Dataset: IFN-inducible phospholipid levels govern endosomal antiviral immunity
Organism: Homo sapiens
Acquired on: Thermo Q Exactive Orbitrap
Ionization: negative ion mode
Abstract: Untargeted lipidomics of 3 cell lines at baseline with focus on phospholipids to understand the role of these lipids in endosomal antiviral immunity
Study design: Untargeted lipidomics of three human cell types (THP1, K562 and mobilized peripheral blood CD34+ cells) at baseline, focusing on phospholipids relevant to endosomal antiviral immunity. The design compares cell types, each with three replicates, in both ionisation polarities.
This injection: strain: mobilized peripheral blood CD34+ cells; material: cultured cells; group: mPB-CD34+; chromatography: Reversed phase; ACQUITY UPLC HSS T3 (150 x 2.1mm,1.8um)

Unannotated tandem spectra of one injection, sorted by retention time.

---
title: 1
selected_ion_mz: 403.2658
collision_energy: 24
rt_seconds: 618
mz: [403.2650, 61.9869, 164.9723, 269.0333, 76.0948]
h: [1000, 241, 136, 116, 101]

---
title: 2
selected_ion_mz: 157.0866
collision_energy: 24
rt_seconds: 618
mz: [115.9196, 100.9324, 113.9251, 157.0863, 59.0125, 98.9380, 89.0230]
h: [1000, 299, 213, 164, 74, 70, 63]

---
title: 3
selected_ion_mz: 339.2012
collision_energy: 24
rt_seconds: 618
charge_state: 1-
mz: [339.2007, 61.9870, 183.0119, 134.1680, 106.9361, 145.1691, 59.0122, 52.9291]
h: [1000, 26, 13, 10, 9, 9, 9, 8]

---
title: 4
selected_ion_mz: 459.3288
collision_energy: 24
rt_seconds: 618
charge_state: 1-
mz: [459.3282, 51.0374, 92.0732, 283.2649, 61.9870, 168.8126, 107.8441, 262.1096]
h: [1000, 42, 34, 29, 23, 22, 19, 19]

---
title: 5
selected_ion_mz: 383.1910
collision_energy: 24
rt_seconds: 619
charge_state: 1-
mz: [383.1914, 59.0125, 83.0489, 116.9274, 323.1537, 283.2660, 61.9869, 297.1531, 325.1866, 92.0750, 258.7335, 99.9245, 284.2704]
h: [1000, 843, 376, 322, 271, 229, 212, 189, 176, 117, 90, 90, 80]

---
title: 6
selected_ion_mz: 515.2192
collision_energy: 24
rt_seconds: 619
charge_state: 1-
mz: [383.1206, 92.0747, 384.1240, 502.5663, 482.9031, 61.9869]
h: [1000, 375, 357, 172, 169, 146]

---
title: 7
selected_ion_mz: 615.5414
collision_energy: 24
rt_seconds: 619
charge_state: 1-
mz: [283.2649, 284.2682, 92.0738, 61.9869]
h: [1000, 142, 72, 64]

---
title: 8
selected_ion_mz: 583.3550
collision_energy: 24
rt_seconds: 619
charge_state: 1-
mz: [391.2377, 392.2372, 343.9898, 508.7278, 428.1006, 508.0356, 72.0419]
h: [1000, 333, 246, 240, 239, 234, 212]

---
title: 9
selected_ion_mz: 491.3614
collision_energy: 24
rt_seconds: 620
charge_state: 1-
mz: [61.9870, 456.9631, 470.0318, 160.0237]
h: [1000, 838, 820, 736]

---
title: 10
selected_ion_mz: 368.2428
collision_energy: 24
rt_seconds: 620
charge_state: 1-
mz: [61.9870, 283.2651, 284.2688, 368.2425, 311.1702]
h: [1000, 161, 159, 85, 57]

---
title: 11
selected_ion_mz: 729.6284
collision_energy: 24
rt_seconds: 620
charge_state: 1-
mz: [283.2650, 284.2678, 281.2491]
h: [1000, 168, 103]

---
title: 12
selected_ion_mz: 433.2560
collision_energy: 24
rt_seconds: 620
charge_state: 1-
mz: [283.2647, 59.0124, 351.2530, 127.0004, 365.2677, 396.8614, 92.0724, 116.9759, 72.9951, 53.8950, 137.0708]
h: [1000, 525, 525, 440, 233, 154, 149, 122, 120, 113, 113]

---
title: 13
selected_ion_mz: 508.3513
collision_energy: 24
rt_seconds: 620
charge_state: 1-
mz: [61.9870, 59.0125, 92.0758, 427.2400, 261.0014, 347.2700, 279.9026, 276.0985]
h: [1000, 462, 147, 85, 83, 80, 73, 71]

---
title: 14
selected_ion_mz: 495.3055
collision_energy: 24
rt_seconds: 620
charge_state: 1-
mz: [283.2651, 284.2691, 459.3288, 92.0748, 146.9651, 71.9683]
h: [1000, 299, 174, 107, 73, 56]

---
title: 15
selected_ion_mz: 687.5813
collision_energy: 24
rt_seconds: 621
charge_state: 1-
mz: [283.2648, 61.9869, 284.2686, 410.0683, 137.0481, 247.2562, 404.8110]
h: [1000, 180, 165, 54, 52, 49, 48]

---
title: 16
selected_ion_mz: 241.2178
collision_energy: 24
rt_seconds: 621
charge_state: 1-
mz: [241.2178, 61.9869, 59.0123, 225.1488, 116.0023, 172.8088, 113.9254]
h: [1000, 130, 82, 35, 33, 31, 30]

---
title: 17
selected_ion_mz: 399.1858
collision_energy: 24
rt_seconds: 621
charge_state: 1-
mz: [399.1826, 92.0741, 61.9869, 366.7883, 270.2768, 266.9857]
h: [1000, 542, 253, 248, 222, 201]

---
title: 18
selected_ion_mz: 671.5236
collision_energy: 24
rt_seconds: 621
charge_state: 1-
mz: [283.2646, 365.2680, 92.0748, 449.6787, 284.2661, 373.4169, 350.2445, 202.2296, 53.0501]
h: [1000, 766, 485, 374, 326, 295, 282, 278, 254]

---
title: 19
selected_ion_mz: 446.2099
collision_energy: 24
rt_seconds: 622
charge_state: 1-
mz: [402.2178, 283.2651, 365.2687, 399.2090, 92.0761, 269.0359, 403.2183, 59.0123, 61.9872, 240.2493, 389.1093, 82.0473, 89.8998, 171.8597, 72.0789, 74.0312, 59.0177]
h: [1000, 783, 712, 377, 253, 250, 240, 231, 198, 190, 189, 185, 181, 177, 168, 168, 156]

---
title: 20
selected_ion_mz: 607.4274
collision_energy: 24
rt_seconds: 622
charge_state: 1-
mz: [283.2654, 83.0238, 284.2671, 61.9871, 92.0761, 156.8609, 549.1028, 434.7004, 573.5864, 198.0798]
h: [1000, 216, 156, 110, 97, 87, 81, 79, 79, 72]

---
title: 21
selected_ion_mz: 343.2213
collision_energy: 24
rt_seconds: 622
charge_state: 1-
mz: [283.2646, 59.0124, 343.2199, 341.1996, 120.9947, 119.1168, 171.0051, 156.8477, 201.0750, 64.9326]
h: [1000, 756, 719, 668, 349, 340, 327, 276, 272, 261]

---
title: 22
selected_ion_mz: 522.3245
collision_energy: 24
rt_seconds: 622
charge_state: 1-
mz: [61.9871, 391.2359, 114.0669, 415.0778, 424.3913, 91.9015, 154.1960, 232.7939]
h: [1000, 286, 108, 102, 96, 94, 87, 84]

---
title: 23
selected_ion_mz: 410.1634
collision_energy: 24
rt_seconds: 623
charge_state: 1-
mz: [325.1852, 326.1876, 61.9871, 204.9992, 92.0773, 74.0064]
h: [1000, 216, 138, 119, 115, 96]

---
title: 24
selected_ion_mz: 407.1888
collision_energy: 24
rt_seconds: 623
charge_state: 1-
mz: [325.1856, 339.2004, 340.2068, 356.7567, 208.8612, 61.9871, 177.8481, 223.2635, 261.1656, 57.0217]
h: [1000, 892, 280, 250, 221, 218, 210, 206, 192, 187]

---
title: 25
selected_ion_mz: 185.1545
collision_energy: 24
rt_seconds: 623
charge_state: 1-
mz: [185.1543, 115.9196, 61.9871, 116.9278, 141.0913, 135.9436, 59.0125, 105.1336, 90.0869, 65.9469, 71.0391]
h: [1000, 336, 266, 252, 245, 186, 172, 116, 115, 104, 99]

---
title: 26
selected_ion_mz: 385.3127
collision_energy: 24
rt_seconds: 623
mz: [385.3121, 59.0124, 61.9869, 83.0489, 116.9275, 383.1894, 325.1855, 55.8929, 86.0501, 118.8430]
h: [1000, 419, 309, 255, 198, 195, 131, 106, 99, 96]

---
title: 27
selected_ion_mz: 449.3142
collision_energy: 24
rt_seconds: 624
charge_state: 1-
mz: [61.9870, 283.2642, 143.9905, 246.0828, 440.7663, 308.0540, 254.2191, 302.3785, 120.0929, 54.9540]
h: [1000, 340, 298, 208, 207, 189, 189, 183, 177, 149]

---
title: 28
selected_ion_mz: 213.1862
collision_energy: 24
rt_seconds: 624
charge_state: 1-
mz: [213.1860, 61.9869, 197.9929, 167.8722, 180.8586, 168.9894, 92.0770, 92.0720, 51.0419]
h: [1000, 242, 149, 123, 97, 79, 64, 62, 48]

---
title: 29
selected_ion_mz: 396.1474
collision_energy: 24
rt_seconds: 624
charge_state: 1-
mz: [311.1693, 61.9869, 312.1728, 339.1985, 213.2368, 68.9425]
h: [1000, 407, 237, 130, 87, 87]

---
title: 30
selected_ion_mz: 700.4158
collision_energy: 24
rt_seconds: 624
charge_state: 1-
mz: [61.9871, 92.0718, 281.2502, 546.5397, 254.7467, 364.7036, 73.0024]
h: [1000, 299, 208, 160, 155, 151, 132]

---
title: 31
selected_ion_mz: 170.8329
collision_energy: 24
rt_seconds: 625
mz: [170.8326, 168.8354, 61.9870, 125.8911, 127.1120, 168.9888, 134.8642, 89.0231, 125.0959, 59.0124, 127.0752, 71.0490, 77.8947, 58.9833, 54.9568, 73.9225, 108.0589]
h: [1000, 304, 265, 205, 195, 167, 148, 136, 118, 93, 79, 68, 61, 57, 55, 55, 54]

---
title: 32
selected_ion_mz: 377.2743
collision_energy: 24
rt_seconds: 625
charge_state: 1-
mz: [347.6840, 122.8625, 219.8822, 160.0729, 322.9511, 94.8921]
h: [1000, 959, 950, 933, 919, 912]

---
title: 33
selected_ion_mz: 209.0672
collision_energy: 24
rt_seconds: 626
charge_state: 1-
mz: [209.0657, 61.9869, 207.0114, 119.9615, 191.0570, 76.9687, 127.0009, 176.8574, 144.9436, 92.0772, 148.0906, 112.9707]
h: [1000, 529, 484, 424, 379, 362, 320, 229, 222, 204, 198, 198]

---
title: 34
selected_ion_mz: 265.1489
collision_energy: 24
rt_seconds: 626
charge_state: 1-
mz: [265.1482, 61.9870, 166.1171, 253.6836, 132.2459, 80.1959, 66.5186, 104.3516, 58.3889, 78.5816]
h: [1000, 211, 179, 178, 161, 156, 155, 152, 139, 138]

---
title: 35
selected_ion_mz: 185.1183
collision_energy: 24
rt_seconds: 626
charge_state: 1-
mz: [185.1180, 115.9195, 116.9275, 59.0124, 61.9869, 112.8707, 141.0912, 134.0973, 72.8824, 67.0550, 53.9792]
h: [1000, 471, 307, 289, 254, 163, 155, 153, 128, 124, 115]

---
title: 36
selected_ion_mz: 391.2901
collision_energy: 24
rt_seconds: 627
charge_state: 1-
mz: [59.0125]
h: [1000]

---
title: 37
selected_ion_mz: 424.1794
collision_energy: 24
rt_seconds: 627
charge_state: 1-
mz: [339.2019, 61.9869, 340.2029, 141.0403, 88.9290, 101.9622, 103.0804]
h: [1000, 596, 368, 186, 174, 154, 146]

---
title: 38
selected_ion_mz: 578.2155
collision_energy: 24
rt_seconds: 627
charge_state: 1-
mz: [61.9870, 174.0885, 358.1230, 356.9488]
h: [1000, 154, 151, 140]

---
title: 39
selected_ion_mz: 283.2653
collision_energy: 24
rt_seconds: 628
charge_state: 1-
mz: [283.2650, 281.2494]
h: [1000, 20]

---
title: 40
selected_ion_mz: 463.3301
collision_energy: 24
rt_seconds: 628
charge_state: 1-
mz: [59.0126, 461.3361, 61.9870, 92.0762, 100.0895, 269.0319, 311.1688, 359.4307, 62.0033]
h: [1000, 652, 466, 123, 73, 72, 69, 67, 61]

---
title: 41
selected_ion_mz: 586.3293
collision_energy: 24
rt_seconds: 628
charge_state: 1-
mz: [61.9870, 125.4431, 51.1045, 81.7609, 188.2607, 226.6651]
h: [1000, 49, 47, 47, 44, 43]

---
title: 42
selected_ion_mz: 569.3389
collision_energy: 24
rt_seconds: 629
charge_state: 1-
mz: [391.2339, 92.0740, 392.2355, 523.3315, 61.9868, 367.7802, 549.1125, 142.9338, 459.4478, 108.1419, 51.0357]
h: [1000, 314, 312, 259, 250, 221, 220, 213, 187, 167, 144]

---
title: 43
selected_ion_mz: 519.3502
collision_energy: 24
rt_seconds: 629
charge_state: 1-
mz: [459.3268, 460.3307, 244.8202, 92.0768, 263.1601, 379.4357, 213.2076, 102.1377]
h: [1000, 545, 356, 323, 322, 302, 293, 271]

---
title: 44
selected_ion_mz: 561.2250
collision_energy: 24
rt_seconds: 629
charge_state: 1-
mz: [383.1196, 130.0964, 61.9869, 135.0300]
h: [1000, 212, 196, 190]

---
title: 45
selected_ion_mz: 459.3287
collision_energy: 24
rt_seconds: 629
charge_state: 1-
mz: [459.3281, 51.0375, 51.0350, 283.2648, 61.9872]
h: [1000, 49, 10, 6, 5]

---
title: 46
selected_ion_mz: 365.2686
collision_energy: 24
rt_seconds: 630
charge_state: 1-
mz: [283.2643, 297.1532, 365.2673, 59.0125, 61.9869, 284.2673, 311.3333, 92.0736, 265.1457, 97.9104, 70.9086]
h: [1000, 322, 262, 149, 135, 129, 102, 98, 89, 75, 72]

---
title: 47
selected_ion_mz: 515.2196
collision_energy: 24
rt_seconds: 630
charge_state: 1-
mz: [383.1225, 472.4160, 208.1400, 280.8679, 472.3444, 208.0127, 247.7475, 69.0332, 157.8454, 61.9661, 68.9989]
h: [1000, 194, 183, 179, 166, 159, 154, 154, 153, 143, 142]

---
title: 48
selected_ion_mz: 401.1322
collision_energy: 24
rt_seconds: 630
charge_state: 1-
mz: [269.0348, 270.0360, 110.9374, 54.9704, 92.0760]
h: [1000, 414, 308, 261, 261]

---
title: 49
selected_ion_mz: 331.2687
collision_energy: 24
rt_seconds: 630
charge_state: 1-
mz: [331.2679, 92.0753, 270.7392, 195.8487, 177.1532, 145.1082, 61.9869]
h: [1000, 414, 303, 272, 260, 242, 209]

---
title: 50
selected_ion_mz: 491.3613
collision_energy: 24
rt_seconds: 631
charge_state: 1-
mz: [325.1838, 92.0754, 268.2614, 220.9397, 88.9837, 50.9070]
h: [1000, 785, 507, 494, 411, 381]

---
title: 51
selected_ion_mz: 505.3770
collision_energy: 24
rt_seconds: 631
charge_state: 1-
mz: [59.0125, 459.3280, 460.3321, 445.3528]
h: [1000, 656, 248, 45]
